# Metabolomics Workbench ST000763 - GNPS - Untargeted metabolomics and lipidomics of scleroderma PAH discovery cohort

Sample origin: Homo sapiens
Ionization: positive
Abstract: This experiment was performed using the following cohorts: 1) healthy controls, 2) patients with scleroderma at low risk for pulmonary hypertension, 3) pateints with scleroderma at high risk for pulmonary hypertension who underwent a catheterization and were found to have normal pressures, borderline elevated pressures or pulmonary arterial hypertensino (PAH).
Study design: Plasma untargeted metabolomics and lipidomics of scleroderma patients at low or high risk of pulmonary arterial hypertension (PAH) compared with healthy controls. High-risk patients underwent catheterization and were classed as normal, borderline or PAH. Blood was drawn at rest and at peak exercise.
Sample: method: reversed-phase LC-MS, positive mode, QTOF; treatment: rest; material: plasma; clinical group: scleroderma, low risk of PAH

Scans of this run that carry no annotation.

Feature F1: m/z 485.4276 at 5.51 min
```text
485.4285(100)
59.0625(26)
425.3261(2)
467.3426(1)
450.4591(1)
88.1100(1)
324.2197(1)
450.3018(1)
128.9494(1)
452.3663(1)
```

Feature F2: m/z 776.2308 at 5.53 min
```text
776.2299(100)
371.1013(27)
355.0703(25)
445.1207(17)
429.0886(14)
741.1967(13)
503.1050(11)
281.0508(11)
341.0180(10)
297.0825(5)
593.4532(4)
223.0625(4)
519.1419(4)
266.9978(4)
717.4455(3)
389.1151(2)
415.0385(2)
207.0327(1)
725.1749(1)
717.4720(1)
147.0650(1)
221.0882(1)
741.5546(1)
149.0463(1)
571.4693(1)
315.0990(1)
752.5286(1)
```

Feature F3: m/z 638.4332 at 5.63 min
```text
638.4319(100)
621.3049(54)
88.1139(21)
509.1863(11)
565.2534(8)
335.1726(3)
223.0493(2)
509.2115(2)
453.1429(2)
271.2128(1)
```

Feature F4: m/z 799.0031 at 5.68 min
```text
391.2825(100)
149.0220(21)
167.0355(13)
261.1541(10)
727.5449(8)
184.0725(6)
725.5267(6)
279.1617(4)
```

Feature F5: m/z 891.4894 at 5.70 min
```text
614.5216(100)
891.4918(83)
806.5036(60)
613.5141(24)
874.5547(21)
779.5090(8)
611.3271(7)
726.4288(6)
829.5166(4)
327.2827(4)
328.2934(3)
829.5372(3)
802.5405(3)
610.3359(3)
833.5903(2)
831.4708(2)
```

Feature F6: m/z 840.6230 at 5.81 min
```text
782.5671(100)
840.6201(23)
184.0730(10)
```

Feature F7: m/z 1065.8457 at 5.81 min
```text
703.5731(100)
725.5552(78)
1065.8501(35)
726.5666(27)
184.0714(17)
666.4794(9)
804.5486(8)
806.5522(5)
542.4853(4)
829.5323(4)
704.5656(3)
1062.4143(3)
```

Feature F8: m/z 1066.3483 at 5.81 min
```text
1066.3379(100)
725.5568(81)
703.5695(73)
704.5762(49)
184.0717(22)
726.5574(22)
666.4881(16)
703.6070(7)
703.6193(6)
1006.3992(6)
726.5949(4)
667.4867(4)
725.5995(2)
```

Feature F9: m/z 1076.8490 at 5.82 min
```text
725.5519(100)
1076.8376(75)
666.4807(13)
726.5528(10)
542.4890(5)
804.5422(2)
```

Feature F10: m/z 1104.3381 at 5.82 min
```text
725.5564(100)
726.5554(65)
804.5386(23)
667.4859(19)
766.5275(17)
703.5718(14)
1044.4344(12)
727.5585(11)
806.5576(11)
805.5641(10)
741.5314(9)
779.5313(8)
666.4930(7)
778.5342(6)
782.5544(6)
184.0776(5)
543.4780(3)
802.5542(2)
778.5619(2)
728.5119(2)
727.5817(2)
```

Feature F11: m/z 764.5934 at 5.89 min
```text
706.5355(100)
184.0727(28)
764.6021(21)
623.5007(16)
413.2655(12)
579.5182(7)
756.5543(5)
579.5409(4)
751.5603(4)
725.5565(4)
581.5002(2)
```

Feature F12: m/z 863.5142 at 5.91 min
```text
863.5113(100)
778.5368(49)
719.4661(11)
805.5588(7)
595.4690(6)
845.6204(4)
603.5369(3)
819.5344(2)
521.5175(2)
776.5895(2)
803.4887(2)
540.3056(1)
752.5678(1)
```

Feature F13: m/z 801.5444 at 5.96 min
```text
219.1732(100)
784.5237(17)
184.0729(16)
742.5095(7)
618.5147(5)
754.5402(3)
392.2889(2)
```

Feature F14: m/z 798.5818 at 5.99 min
```text
391.2827(100)
738.5585(24)
149.0227(17)
279.1582(8)
167.0328(5)
408.3096(4)
261.1460(2)
740.5579(2)
```

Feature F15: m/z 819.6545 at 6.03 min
```text
732.5496(100)
184.0730(13)
819.6547(7)
807.5649(6)
809.5762(4)
808.5832(3)
429.2369(3)
```

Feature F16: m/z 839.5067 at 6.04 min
```text
839.5151(100)
754.5323(46)
449.3470(11)
695.4662(9)
781.5567(5)
571.4625(4)
449.3733(3)
654.5621(2)
830.5821(2)
780.5121(2)
828.5608(2)
718.4211(1)
779.5101(1)
752.5564(1)
549.4968(1)
184.0729(1)
795.5075(1)
```

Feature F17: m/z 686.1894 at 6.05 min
```text
686.1851(100)
355.0702(64)
371.1014(58)
281.0516(26)
266.9964(12)
297.0816(9)
223.0661(8)
429.0872(8)
669.1554(6)
339.0384(4)
207.0312(4)
341.0223(3)
373.0725(3)
430.0815(2)
447.0973(2)
279.1583(2)
391.2811(2)
248.9883(2)
```

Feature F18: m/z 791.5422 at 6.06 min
```text
733.5551(100)
754.5329(37)
184.0724(17)
732.5523(8)
769.4742(6)
645.4827(6)
759.5784(5)
695.4645(5)
758.5670(4)
571.4720(3)
185.0753(2)
```

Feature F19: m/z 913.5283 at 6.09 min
```text
913.5255(100)
828.5451(58)
769.4734(12)
645.4851(8)
869.5362(2)
739.5693(2)
831.5719(1)
```

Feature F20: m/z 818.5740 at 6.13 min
```text
760.5746(100)
759.5702(13)
184.0734(13)
717.5874(5)
804.5504(4)
782.5721(4)
185.0770(2)
```

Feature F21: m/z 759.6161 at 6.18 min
```text
184.0722(100)
185.0747(41)
757.1485(19)
124.9999(10)
184.9612(6)
86.0978(5)
497.3425(5)
184.8559(3)
496.3389(3)
576.5055(2)
```

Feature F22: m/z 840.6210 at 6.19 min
```text
782.5665(100)
840.6144(33)
184.0720(11)
```

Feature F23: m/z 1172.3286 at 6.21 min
```text
1172.3342(100)
780.5460(49)
781.5496(31)
804.5477(29)
782.5667(19)
805.5449(12)
758.5641(11)
806.5609(9)
759.5745(7)
721.4710(6)
745.4824(5)
805.5726(4)
722.4934(4)
828.5463(2)
621.4821(2)
598.4807(2)
184.0713(2)
746.4613(1)
622.4750(1)
575.5045(1)
597.4863(1)
792.6059(1)
783.5739(1)
```

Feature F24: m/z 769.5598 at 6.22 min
```text
758.5682(100)
769.5657(40)
184.0732(18)
721.4754(14)
597.4841(11)
759.5720(10)
575.5027(2)
```

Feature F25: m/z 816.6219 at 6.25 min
```text
758.5679(100)
816.6187(27)
184.0732(11)
808.5833(3)
```

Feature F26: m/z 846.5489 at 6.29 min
```text
846.5374(100)
759.5679(51)
787.4619(10)
788.5923(6)
758.5682(6)
544.3356(6)
184.0727(4)
663.4485(3)
806.5661(2)
807.5641(2)
463.2161(2)
485.2616(1)
542.3214(1)
784.5855(1)
747.5644(1)
780.5539(1)
```

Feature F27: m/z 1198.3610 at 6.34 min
```text
1198.3450(100)
806.5655(84)
807.5644(10)
747.4911(7)
623.4993(4)
808.5722(3)
831.5616(3)
780.5490(2)
830.5682(2)
781.5491(2)
```

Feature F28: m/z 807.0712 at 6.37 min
```text
747.4927(100)
623.5010(97)
748.4982(66)
807.0680(62)
624.5034(52)
601.5206(19)
146.9820(10)
602.5257(6)
784.5864(6)
184.0732(5)
491.2466(3)
785.5907(3)
```

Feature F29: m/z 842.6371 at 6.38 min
```text
784.5835(100)
842.6371(20)
184.0736(10)
```

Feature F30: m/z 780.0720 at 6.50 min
```text
780.0677(100)
753.5839(91)
764.5598(47)
765.5535(42)
721.4761(41)
694.5115(22)
184.0709(15)
623.4979(14)
721.4404(13)
735.4892(12)
747.4899(12)
734.5834(11)
597.4863(10)
769.6012(9)
478.3237(9)
705.4772(8)
768.6060(7)
768.5819(7)
570.5173(6)
766.5940(6)
736.4891(6)
736.5160(6)
773.5853(6)
706.4875(6)
639.5322(6)
597.5053(5)
770.6104(5)
694.5532(5)
731.6094(5)
612.4994(5)
772.5895(5)
732.6224(5)
720.5290(5)
735.5774(4)
611.5064(4)
607.5059(4)
```

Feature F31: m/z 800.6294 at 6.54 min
```text
742.5712(100)
184.0737(18)
794.5719(7)
768.5942(5)
392.2891(5)
790.5802(4)
741.4700(3)
391.2851(3)
393.2887(3)
782.5637(2)
```

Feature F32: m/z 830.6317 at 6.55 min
```text
772.5831(100)
830.6411(25)
184.0726(13)
771.4899(12)
743.5765(9)
647.4930(7)
```

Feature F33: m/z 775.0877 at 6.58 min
```text
760.5864(100)
775.0785(58)
766.5823(54)
385.2741(44)
390.2748(38)
772.5801(29)
386.2791(26)
184.0736(22)
767.5939(19)
634.5141(12)
633.5304(10)
634.5378(9)
767.6240(9)
723.5025(9)
633.5098(6)
762.5816(6)
578.5154(6)
767.5708(6)
599.5066(5)
577.5301(5)
747.5553(4)
561.5352(4)
391.2861(3)
772.5410(3)
772.6234(3)
767.5356(3)
707.5336(3)
767.6435(2)
185.0853(2)
```

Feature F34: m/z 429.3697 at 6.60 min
```text
429.3733(100)
321.2094(26)
165.0903(24)
399.7715(20)
187.1148(5)
177.0862(4)
191.1064(4)
303.2355(3)
411.3577(3)
149.0975(3)
295.1913(3)
321.2302(2)
139.0744(2)
233.1511(2)
205.1143(2)
102.1357(1)
401.3239(1)
217.1567(1)
163.1167(1)
201.1280(1)
401.3479(1)
205.1286(1)
```

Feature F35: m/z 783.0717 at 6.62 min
```text
724.4950(100)
723.4927(95)
599.4992(81)
600.5048(57)
783.0635(45)
577.5176(28)
146.9820(20)
578.5185(20)
184.0728(15)
```

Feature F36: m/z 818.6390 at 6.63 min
```text
760.5834(100)
818.6289(27)
184.0732(12)
```

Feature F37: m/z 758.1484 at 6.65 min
```text
184.0726(100)
185.0757(7)
740.6082(3)
124.9990(2)
```

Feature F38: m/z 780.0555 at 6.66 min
```text
780.0618(100)
184.0724(10)
504.3414(9)
596.5443(7)
478.3296(6)
720.5239(6)
639.5400(5)
505.3495(5)
578.5176(3)
479.3358(3)
651.9470(3)
363.1862(3)
651.4384(2)
577.5286(2)
760.5822(2)
638.9330(2)
721.5298(1)
666.2707(1)
739.4728(1)
86.0987(1)
761.5971(1)
639.5203(1)
777.5673(1)
776.6387(1)
506.3478(1)
504.2792(1)
476.3269(1)
760.5511(1)
721.4770(1)
720.4879(1)
720.5864(1)
651.9761(1)
607.2227(1)
596.5097(1)
526.3516(1)
494.3589(1)
```

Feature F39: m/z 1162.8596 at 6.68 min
```text
1162.8610(100)
782.5649(45)
783.5737(29)
808.5810(7)
756.5735(5)
784.5679(4)
755.6158(4)
783.6108(4)
599.5002(3)
760.5686(3)
856.5790(3)
772.4907(3)
770.5658(3)
755.5770(3)
835.5877(2)
810.5644(2)
786.5784(2)
779.6005(2)
779.5717(2)
600.5028(2)
856.5939(2)
723.4800(2)
836.6141(2)
809.5701(2)
772.5276(2)
772.5476(2)
761.5518(2)
761.5767(2)
857.5493(1)
857.5823(1)
806.6352(1)
771.5613(1)
771.6044(1)
756.6152(1)
723.5085(1)
```

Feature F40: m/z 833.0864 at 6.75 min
```text
649.5178(100)
774.5157(97)
773.5114(91)
650.5219(86)
833.0864(42)
627.5396(7)
146.9825(7)
628.5380(6)
341.3076(3)
489.2411(3)
```
